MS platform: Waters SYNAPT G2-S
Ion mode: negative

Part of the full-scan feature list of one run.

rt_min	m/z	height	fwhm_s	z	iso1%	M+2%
13.71	802.816	1.1e3	9	-	-	-
13.71	941.788	1.1e3	5	-	-	-
13.71	850.814	1.0e3	7	-	-	-
13.71	896.825	1.0e3	3	-	-	-
13.71	786.840	1.0e3	8	-	-	-
13.71	948.776	1.0e3	5	-	-	-
13.71	854.825	9.7e2	7	-	-	-
13.71	530.864	9.7e2	11	-	-	-
13.71	865.820	9.3e2	5	-	-	-
13.71	1054.766	9.2e2	7	-	-	-
13.71	782.825	9.1e2	8	-	-	-
13.71	660.859	9.0e2	7	-	-	-
13.71	1006.789	8.9e2	5	-	-	-
13.73	604.869	8.4e3	6	1	12	7
13.73	672.856	7.0e3	6	1	11	11
13.73	536.883	6.1e3	7	1	10	-
13.73	740.844	6.0e3	6	1	12	-
13.73	808.830	5.8e3	6	1	14	-
13.73	944.804	5.3e3	6	-	-	-
13.73	468.895	4.8e3	7	-	-	-
13.73	514.891	3.1e3	13	1	17	-
13.73	400.908	3.1e3	7	-	-	-
13.73	582.878	2.8e3	10	1	15	-
13.73	650.865	2.1e3	8	-	-	-
13.73	326.903	1.8e3	14	-	-	-
13.73	1028.764	1.5e3	5	-	-	-
13.73	258.916	1.4e3	13	-	-	-
13.73	824.804	1.3e3	9	-	-	-
13.73	892.786	1.3e3	5	-	-	-
13.73	756.815	1.2e3	8	-	-	-
13.73	1096.748	1.1e3	5	-	-	-
13.73	666.840	1.1e3	8	-	-	-
13.73	1074.761	1.1e3	7	-	-	-
13.73	734.827	9.8e2	8	-	-	-
13.73	878.815	9.0e2	8	-	-	-
13.73	1068.781	9.0e2	5	-	-	-
13.73	899.814	8.9e2	5	-	-	-
13.73	970.728	8.3e2	8	-	-	-
13.75	378.918	6.1e3	18	1	7	-
13.75	446.905	3.1e3	13	1	13	-
13.75	396.890	2.6e3	20	-	-	-
13.75	332.921	1.7e3	7	-	-	-
13.75	620.843	1.6e3	6	-	-	-
13.75	598.851	1.3e3	10	-	-	-
13.75	688.831	1.3e3	6	-	-	-
13.75	462.878	8.8e2	9	-	-	-
13.75	464.877	8.5e2	19	-	-	-
13.77	242.943	6.1e3	22	-	-	-
13.77	310.930	4.1e3	20	1	8	-
13.77	328.903	2.5e3	21	-	-	-
13.77	290.948	8.8e2	13	-	-	-
13.81	330.879	1.0e3	12	-	-	-
13.81	518.869	8.6e2	16	-	-	-
13.82	330.899	1.1e3	24	-	-	-
13.84	398.885	1.1e3	12	-	-	-
13.84	450.882	9.8e2	11	-	-	-
13.91	224.939	9.9e2	12	-	-	-
13.91	200.881	9.8e2	12	-	-	-
13.91	444.863	9.3e2	7	-	-	-
13.95	332.880	1.4e3	12	-	-	-
13.95	260.916	1.1e3	25	-	-	-
13.95	196.906	1.0e3	15	-	-	-
13.97	526.847	1.4e3	11	-	-	-
13.97	462.839	1.2e3	13	-	-	-
13.97	394.849	1.1e3	12	-	-	-
13.97	280.858	8.3e2	7	-	-	-
13.99	324.882	4.6e3	5	-	-	-
13.99	319.889	4.5e3	4	-	-	-
13.99	232.891	4.1e3	5	-	-	-
13.99	288.936	3.8e3	7	1	19	17
13.99	276.881	3.6e3	5	-	-	-
13.99	452.842	3.1e3	6	-	-	-
13.99	158.979	2.6e3	7	1	15	32
13.99	520.830	2.3e3	6	-	-	-
13.99	390.873	2.3e3	6	-	-	-
13.99	326.863	2.1e3	10	-	-	-
13.99	194.924	1.9e3	6	-	-	-
13.99	102.934	1.8e3	5	-	-	-
13.99	314.857	1.8e3	5	-	-	-
13.99	458.860	1.7e3	10	-	-	-
13.99	588.817	1.7e3	6	-	-	-
13.99	305.917	1.6e3	8	-	-	-
13.99	145.942	1.5e3	5	-	-	-
13.99	308.906	1.4e3	8	-	-	-
13.99	454.838	1.4e3	4	-	-	-
13.99	328.859	1.2e3	8	-	-	-
13.99	275.899	1.2e3	4	-	-	-
13.99	522.826	1.1e3	6	-	-	-
13.99	476.789	9.8e2	4	-	-	-
13.99	464.797	9.6e2	5	-	-	-
13.99	590.811	8.6e2	7	-	-	-
13.99	524.810	8.5e2	4	-	-	-
14.01	322.887	1.1e4	6	-	-	-
14.01	340.858	8.1e3	4	-	-	-
14.01	342.854	6.3e3	4	-	-	-
14.01	344.835	5.4e3	4	-	-	-
14.01	192.929	4.7e3	5	-	-	-
14.01	346.831	4.2e3	4	-	-	-
14.01	250.864	3.8e3	4	-	-	-
14.01	312.862	3.7e3	4	-	-	-
14.01	470.816	3.7e3	4	-	-	-
14.01	268.873	3.4e3	3	-	-	-
14.01	252.860	3.0e3	4	-	-	-
14.01	538.802	2.9e3	4	-	-	-
14.01	296.869	2.8e3	4	-	-	-
14.01	270.870	2.8e3	3	-	-	-
14.01	540.798	2.7e3	5	-	-	-
14.01	189.932	2.6e3	5	-	-	-
14.01	472.811	2.3e3	4	-	-	-
14.01	222.869	2.3e3	4	-	-	-
14.01	208.870	2.2e3	4	-	-	-
14.01	146.924	2.2e3	5	-	-	-
14.01	482.774	2.1e3	4	-	-	-
14.01	337.862	2.1e3	4	-	-	-
14.01	278.897	1.9e3	5	-	-	-
14.01	278.876	1.4e3	5	-	-	-
14.01	306.909	1.4e3	6	-	-	-
14.01	224.865	1.4e3	3	-	-	-
14.01	476.832	1.3e3	5	-	-	-
14.01	612.733	1.3e3	5	-	-	-
14.01	606.789	1.3e3	5	-	-	-
14.01	254.840	1.3e3	4	-	-	-
14.01	280.892	1.2e3	6	-	-	-
14.01	348.827	1.2e3	5	-	-	-
14.01	468.815	1.1e3	4	-	-	-
14.01	323.886	1.1e3	6	-	-	-
14.01	341.839	1.1e3	5	-	-	-
14.01	174.864	1.0e3	9	-	-	-
14.01	474.793	1.0e3	4	-	-	-
14.01	542.778	1.0e3	6	-	-	-
14.01	114.989	9.2e2	10	-	-	-
14.01	256.836	9.1e2	4	-	-	-
14.01	256.855	8.7e2	4	-	-	-
14.01	510.805	8.4e2	4	-	-	-
14.01	474.809	8.2e2	4	-	-	-
14.01	644.704	8.2e2	3	-	-	-
14.02	190.929	6.2e3	6	-	-	-
14.02	146.939	4.3e3	5	-	-	-
14.02	342.835	3.5e3	5	1	24	-
14.02	338.858	2.8e3	5	-	-	-
14.02	102.949	2.6e3	5	-	-	-
14.02	310.862	2.4e3	4	-	-	-
14.02	262.858	1.6e3	5	-	-	-
14.02	536.804	1.4e3	5	-	-	-
14.02	480.777	1.3e3	5	-	-	-
14.02	252.840	1.2e3	5	-	-	-
14.02	280.835	1.2e3	6	-	-	-
14.02	336.858	1.1e3	8	-	-	-
14.02	218.869	9.1e2	4	-	-	-
14.04	320.886	6.5e3	6	1	9	-
14.04	434.870	2.5e3	8	-	-	-
14.04	276.897	1.7e3	6	-	-	-
14.04	450.842	1.4e3	4	-	-	-
14.04	388.873	1.0e3	11	-	-	-
14.04	294.886	8.4e2	12	-	-	-
14.06	174.956	3.4e4	15	1	3	1
14.06	304.913	2.0e4	8	-	-	-
14.06	130.967	8.0e3	20	-	-	-
14.06	146.961	3.4e3	21	-	-	-
14.06	324.863	3.1e3	10	-	-	-
14.06	440.887	2.7e3	7	-	-	-
14.06	392.850	2.7e3	8	-	-	-
14.06	372.900	1.8e3	7	-	-	-
14.06	444.865	1.7e3	9	-	-	-
14.06	570.845	1.5e3	4	-	-	-
14.06	456.860	1.3e3	10	-	-	-
14.06	506.834	1.2e3	6	-	-	-
14.06	586.817	1.2e3	5	-	-	-
14.06	502.856	1.1e3	9	-	-	-
14.06	522.807	1.1e3	6	-	-	-
14.06	354.896	9.5e2	8	-	-	-
14.06	638.830	9.1e2	3	-	-	-
14.06	454.821	8.7e2	10	-	-	-
14.06	590.792	8.3e2	6	-	-	-
14.07	242.944	5.0e3	13	-	-	-
14.07	310.931	2.6e3	16	-	-	-
14.07	528.824	1.4e3	27	-	-	-
14.07	508.874	1.4e3	7	-	-	-
14.07	512.853	1.0e3	9	-	-	-
14.07	596.811	9.2e2	28	-	-	-
14.07	164.928	9.1e2	32	-	-	-
14.07	308.888	8.5e2	9	-	-	-
14.07	580.838	8.3e2	6	-	-	-
14.09	446.905	1.2e3	13	-	-	-
14.09	224.938	9.9e2	20	-	-	-
14.09	576.862	8.9e2	7	-	-	-
14.09	450.881	8.9e2	20	-	-	-
14.15	514.892	1.0e3	12	-	-	-
14.22	134.866	1.4e3	20	-	-	-
14.24	132.868	1.4e3	18	-	-	-
